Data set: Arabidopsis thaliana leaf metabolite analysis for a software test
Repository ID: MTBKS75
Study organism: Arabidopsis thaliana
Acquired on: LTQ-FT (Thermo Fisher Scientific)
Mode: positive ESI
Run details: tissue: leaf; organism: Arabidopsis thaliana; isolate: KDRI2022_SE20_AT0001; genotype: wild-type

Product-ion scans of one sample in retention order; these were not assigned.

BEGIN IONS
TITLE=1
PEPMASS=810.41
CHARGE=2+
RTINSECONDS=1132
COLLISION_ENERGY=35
665.76 77
679.99 550
722.54 111
736.58 999
787.74 112
788.44 107
793.12 75
1164.47 157
1165.52 77
1221.44 67
END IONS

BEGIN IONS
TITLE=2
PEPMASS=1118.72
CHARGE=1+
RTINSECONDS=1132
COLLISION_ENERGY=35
759.30 610
768.06 555
820.32 555
878.07 799
894.48 836
932.11 643
1050.05 578
1051.68 784
1056.33 999
1100.32 634
END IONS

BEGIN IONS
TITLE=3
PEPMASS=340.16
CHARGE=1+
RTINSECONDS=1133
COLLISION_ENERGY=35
145.08 31
231.03 88
248.89 999
322.65 237
END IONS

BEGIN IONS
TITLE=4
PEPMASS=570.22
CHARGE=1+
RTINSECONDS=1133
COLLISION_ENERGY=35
408.41 41
482.85 45
491.86 63
505.99 89
539.34 74
541.42 999
561.47 157
END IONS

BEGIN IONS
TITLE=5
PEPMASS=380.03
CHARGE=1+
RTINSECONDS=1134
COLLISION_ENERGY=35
311.90 999
END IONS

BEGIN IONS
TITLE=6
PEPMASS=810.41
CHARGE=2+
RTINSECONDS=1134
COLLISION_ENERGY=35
666.02 235
679.71 576
680.43 507
722.96 123
736.27 999
737.03 808
788.00 322
1065.46 139
1164.43 291
1165.50 129
END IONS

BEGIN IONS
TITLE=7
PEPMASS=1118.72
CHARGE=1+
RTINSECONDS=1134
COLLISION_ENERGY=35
670.30 238
896.03 313
938.96 572
944.87 371
956.38 230
1036.23 593
1050.48 684
1056.24 999
1062.49 326
1100.09 486
END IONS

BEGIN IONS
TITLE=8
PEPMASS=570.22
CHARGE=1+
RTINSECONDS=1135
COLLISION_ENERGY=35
449.06 38
483.11 57
491.69 64
506.16 99
527.29 37
539.59 71
541.27 999
541.87 340
548.48 40
561.57 168
END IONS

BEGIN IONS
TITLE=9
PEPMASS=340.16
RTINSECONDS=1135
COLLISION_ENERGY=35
178.23 31
231.03 88
248.87 999
321.50 33
322.58 235
END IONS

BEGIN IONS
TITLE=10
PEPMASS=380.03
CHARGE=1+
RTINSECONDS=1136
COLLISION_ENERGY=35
311.89 999
END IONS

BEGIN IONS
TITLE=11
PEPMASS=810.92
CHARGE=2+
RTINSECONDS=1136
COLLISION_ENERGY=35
665.96 204
680.01 877
722.52 253
727.72 127
736.34 999
736.94 871
788.11 372
793.55 134
1164.48 298
1165.47 184
END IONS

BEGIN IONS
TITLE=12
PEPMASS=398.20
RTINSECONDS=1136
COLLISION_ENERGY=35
252.50 517
362.27 698
365.95 678
368.12 532
369.09 615
375.45 999
377.76 942
380.15 527
384.01 774
388.65 529
END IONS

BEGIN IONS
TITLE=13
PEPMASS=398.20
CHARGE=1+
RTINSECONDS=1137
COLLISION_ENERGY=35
195.18 999
279.29 508
282.12 456
316.78 660
352.74 636
354.15 310
367.26 254
376.60 356
380.19 981
384.11 507
END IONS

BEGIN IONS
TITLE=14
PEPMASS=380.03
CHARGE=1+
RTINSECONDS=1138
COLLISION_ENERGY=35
311.92 999
END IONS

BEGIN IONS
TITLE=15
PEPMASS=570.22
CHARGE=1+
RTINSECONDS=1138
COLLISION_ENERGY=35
408.25 34
448.93 42
491.75 38
492.43 46
505.68 43
506.48 39
526.24 33
541.39 999
548.40 31
561.29 82
END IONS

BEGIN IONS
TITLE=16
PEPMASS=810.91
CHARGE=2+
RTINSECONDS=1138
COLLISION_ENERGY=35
665.98 153
679.99 510
722.53 153
736.50 999
787.80 124
788.47 117
793.58 92
1065.46 78
1164.53 192
1165.51 91
END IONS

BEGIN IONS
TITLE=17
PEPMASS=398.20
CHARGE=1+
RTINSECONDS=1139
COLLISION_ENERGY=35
195.24 553
250.34 337
277.32 468
309.65 541
325.01 347
336.77 711
354.02 383
380.31 999
381.22 331
388.94 767
END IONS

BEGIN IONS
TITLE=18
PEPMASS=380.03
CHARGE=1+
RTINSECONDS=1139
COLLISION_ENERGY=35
217.06 45
311.91 999
END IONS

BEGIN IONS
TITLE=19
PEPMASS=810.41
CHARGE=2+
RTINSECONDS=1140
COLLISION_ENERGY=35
666.01 157
680.05 558
722.57 143
736.54 999
737.36 92
788.06 184
1065.40 86
1164.47 174
1165.58 105
1221.56 86
END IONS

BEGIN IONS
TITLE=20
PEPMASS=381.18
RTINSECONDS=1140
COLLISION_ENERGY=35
219.10 45
231.04 35
311.93 293
312.95 999
362.94 211
END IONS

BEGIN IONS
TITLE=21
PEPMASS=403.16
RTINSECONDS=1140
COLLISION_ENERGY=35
227.14 64
317.12 75
341.10 34
359.19 999
END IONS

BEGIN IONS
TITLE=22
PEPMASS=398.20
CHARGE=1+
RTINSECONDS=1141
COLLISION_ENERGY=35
195.22 372
269.08 189
289.11 309
295.74 330
313.03 201
325.08 336
328.31 215
334.96 222
340.28 193
379.94 999
END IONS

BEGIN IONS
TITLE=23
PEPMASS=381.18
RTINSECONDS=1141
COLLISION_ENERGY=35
219.18 90
311.91 334
313.00 999
362.88 105
END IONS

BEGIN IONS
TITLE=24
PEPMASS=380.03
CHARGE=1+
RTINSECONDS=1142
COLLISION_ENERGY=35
217.10 168
311.22 169
311.98 999
END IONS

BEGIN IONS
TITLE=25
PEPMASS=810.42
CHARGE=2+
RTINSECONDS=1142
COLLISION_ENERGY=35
666.01 193
679.82 303
680.44 266
722.60 152
736.56 999
737.40 124
787.77 112
788.57 104
1164.55 183
1165.46 108
END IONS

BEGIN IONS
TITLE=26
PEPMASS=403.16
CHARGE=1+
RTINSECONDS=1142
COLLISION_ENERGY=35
227.08 51
317.15 71
341.16 32
359.13 999
END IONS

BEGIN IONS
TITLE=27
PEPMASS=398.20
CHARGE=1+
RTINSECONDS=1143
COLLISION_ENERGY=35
195.03 314
236.10 529
269.12 351
324.96 550
337.28 237
341.28 512
352.05 314
366.15 302
372.26 489
380.10 999
END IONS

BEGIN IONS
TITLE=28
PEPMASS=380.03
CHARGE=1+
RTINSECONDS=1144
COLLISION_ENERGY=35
217.08 196
309.99 31
311.14 162
311.98 999
END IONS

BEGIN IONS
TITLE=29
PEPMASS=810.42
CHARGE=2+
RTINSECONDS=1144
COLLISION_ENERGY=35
665.74 99
666.43 76
680.06 496
722.55 111
736.53 999
737.35 107
787.76 83
788.54 140
1164.53 161
1165.54 76
END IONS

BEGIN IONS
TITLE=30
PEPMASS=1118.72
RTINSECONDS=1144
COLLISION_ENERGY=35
775.84 951
820.40 859
829.84 774
956.26 717
957.54 616
989.05 567
1001.23 764
1002.37 999
1025.58 623
1087.51 808
END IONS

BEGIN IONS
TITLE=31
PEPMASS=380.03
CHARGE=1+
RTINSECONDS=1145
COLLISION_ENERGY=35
217.12 81
311.87 999
END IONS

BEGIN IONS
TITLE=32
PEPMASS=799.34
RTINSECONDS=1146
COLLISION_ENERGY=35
315.18 999
317.18 32
601.07 102
618.50 57
619.10 708
637.04 41
781.12 148
END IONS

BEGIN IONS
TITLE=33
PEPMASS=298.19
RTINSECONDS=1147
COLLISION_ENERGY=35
136.16 999
208.33 75
252.33 48
266.17 57
270.06 74
274.08 58
277.75 114
280.23 527
289.04 283
289.71 89
END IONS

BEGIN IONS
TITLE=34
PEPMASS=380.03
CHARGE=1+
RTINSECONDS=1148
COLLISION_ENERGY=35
217.06 39
311.88 999
END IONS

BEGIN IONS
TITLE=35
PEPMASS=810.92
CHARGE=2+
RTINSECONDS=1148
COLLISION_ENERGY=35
665.99 133
679.81 311
680.47 261
722.58 135
736.54 999
788.01 220
793.10 87
1065.45 100
1164.53 149
1165.59 109
END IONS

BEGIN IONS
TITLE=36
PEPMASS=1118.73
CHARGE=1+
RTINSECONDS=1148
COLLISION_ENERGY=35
601.40 669
608.38 731
866.15 999
887.43 526
895.32 724
902.28 784
938.44 749
943.59 473
1012.72 575
1040.05 785
END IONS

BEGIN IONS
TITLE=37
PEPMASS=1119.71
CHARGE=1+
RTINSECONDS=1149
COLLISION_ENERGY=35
584.34 871
749.26 987
877.46 520
901.74 808
925.31 532
957.48 658
1015.38 622
1045.75 763
1086.66 724
1101.14 999
END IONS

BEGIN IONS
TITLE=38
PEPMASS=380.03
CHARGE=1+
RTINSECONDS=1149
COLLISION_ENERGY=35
311.26 129
311.97 999
END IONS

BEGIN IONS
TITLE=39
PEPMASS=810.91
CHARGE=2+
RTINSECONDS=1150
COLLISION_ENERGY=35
666.03 194
679.78 471
680.48 363
723.00 177
736.28 999
736.93 779
787.81 187
1164.51 264
1165.48 130
1221.59 144
END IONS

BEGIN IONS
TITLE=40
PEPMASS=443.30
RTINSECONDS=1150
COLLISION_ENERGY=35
156.20 421
158.04 151
175.20 781
269.05 40
271.12 999
288.27 104
397.27 48
401.39 71
425.27 517
END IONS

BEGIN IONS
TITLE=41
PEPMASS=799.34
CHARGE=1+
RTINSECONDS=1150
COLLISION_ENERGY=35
315.23 999
601.19 78
619.02 620
780.97 64
END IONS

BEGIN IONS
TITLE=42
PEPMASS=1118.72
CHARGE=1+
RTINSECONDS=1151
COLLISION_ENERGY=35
661.19 886
771.79 654
783.62 848
831.04 808
836.39 692
858.17 584
970.31 848
1036.93 780
1056.25 708
1096.25 999
END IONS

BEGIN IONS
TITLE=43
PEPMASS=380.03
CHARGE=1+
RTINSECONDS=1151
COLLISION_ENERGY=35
311.84 999
END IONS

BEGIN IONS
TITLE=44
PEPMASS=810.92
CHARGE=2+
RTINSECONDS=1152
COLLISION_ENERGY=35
666.02 138
679.77 346
680.45 265
736.53 999
737.35 87
787.88 119
788.64 99
1065.46 80
1164.50 170
1165.50 103
END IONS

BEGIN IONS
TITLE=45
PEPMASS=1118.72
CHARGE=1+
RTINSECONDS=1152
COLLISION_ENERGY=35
797.24 315
830.08 406
956.27 854
996.02 999
1056.22 372
1056.98 571
1069.89 265
1074.48 339
1077.99 484
1103.82 566
END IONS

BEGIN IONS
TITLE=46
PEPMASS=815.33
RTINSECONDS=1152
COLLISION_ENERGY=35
315.09 970
440.11 143
573.15 508
591.13 617
617.13 144
634.66 178
635.26 999
653.04 117
761.38 124
797.12 314
END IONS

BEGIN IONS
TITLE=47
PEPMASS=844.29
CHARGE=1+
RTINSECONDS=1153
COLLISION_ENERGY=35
339.16 481
645.84 245
647.02 225
663.19 999
664.16 918
815.16 221
820.58 295
823.18 361
825.16 278
826.23 323
END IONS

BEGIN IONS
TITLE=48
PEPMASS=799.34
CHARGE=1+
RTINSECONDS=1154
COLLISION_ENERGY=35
315.12 999
601.17 104
619.04 711
END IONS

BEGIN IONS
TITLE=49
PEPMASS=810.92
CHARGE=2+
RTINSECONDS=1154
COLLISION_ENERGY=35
666.01 215
679.73 410
680.38 447
722.54 175
736.32 999
736.92 668
788.06 208
1164.54 238
1165.55 126
1221.45 133
END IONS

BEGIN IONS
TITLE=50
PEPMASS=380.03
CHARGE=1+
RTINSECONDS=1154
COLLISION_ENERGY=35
311.85 999
END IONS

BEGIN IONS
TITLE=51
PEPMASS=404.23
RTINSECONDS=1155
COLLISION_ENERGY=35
224.26 195
226.17 729
330.22 183
340.06 202
342.71 284
357.98 276
359.98 999
368.96 291
371.44 227
385.92 247
END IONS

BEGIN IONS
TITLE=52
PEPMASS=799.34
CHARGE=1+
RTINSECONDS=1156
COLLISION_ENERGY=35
305.26 38
315.12 999
601.13 95
619.14 671
END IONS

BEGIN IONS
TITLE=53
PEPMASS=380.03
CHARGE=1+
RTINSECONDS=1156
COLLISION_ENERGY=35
311.27 103
311.95 999
END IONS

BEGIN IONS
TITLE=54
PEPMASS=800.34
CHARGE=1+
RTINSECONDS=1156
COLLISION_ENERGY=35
305.27 31
315.12 948
316.14 724
317.32 31
602.14 148
619.15 274
620.10 999
END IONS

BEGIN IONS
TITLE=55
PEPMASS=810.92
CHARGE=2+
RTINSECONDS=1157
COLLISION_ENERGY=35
666.47 92
679.98 398
722.56 121
736.52 999
737.33 80
788.01 176
1065.36 74
1164.54 127
1165.52 93
1221.55 66
END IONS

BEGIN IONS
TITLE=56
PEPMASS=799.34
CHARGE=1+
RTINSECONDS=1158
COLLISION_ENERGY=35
305.16 32
315.15 999
601.15 103
619.11 733
END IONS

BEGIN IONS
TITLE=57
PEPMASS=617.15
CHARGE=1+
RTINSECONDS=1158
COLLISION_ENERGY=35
471.01 999
END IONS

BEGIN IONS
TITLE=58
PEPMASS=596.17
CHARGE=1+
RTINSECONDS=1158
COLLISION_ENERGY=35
287.08 459
288.15 313
432.93 858
433.96 999
449.07 41
450.13 52
END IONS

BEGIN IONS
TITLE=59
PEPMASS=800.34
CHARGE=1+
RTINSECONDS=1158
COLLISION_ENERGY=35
315.11 999
316.12 466
601.05 59
602.18 87
619.15 500
620.11 594
END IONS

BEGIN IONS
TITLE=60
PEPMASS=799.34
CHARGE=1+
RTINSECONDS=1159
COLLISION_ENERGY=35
315.18 999
601.15 104
619.05 655
END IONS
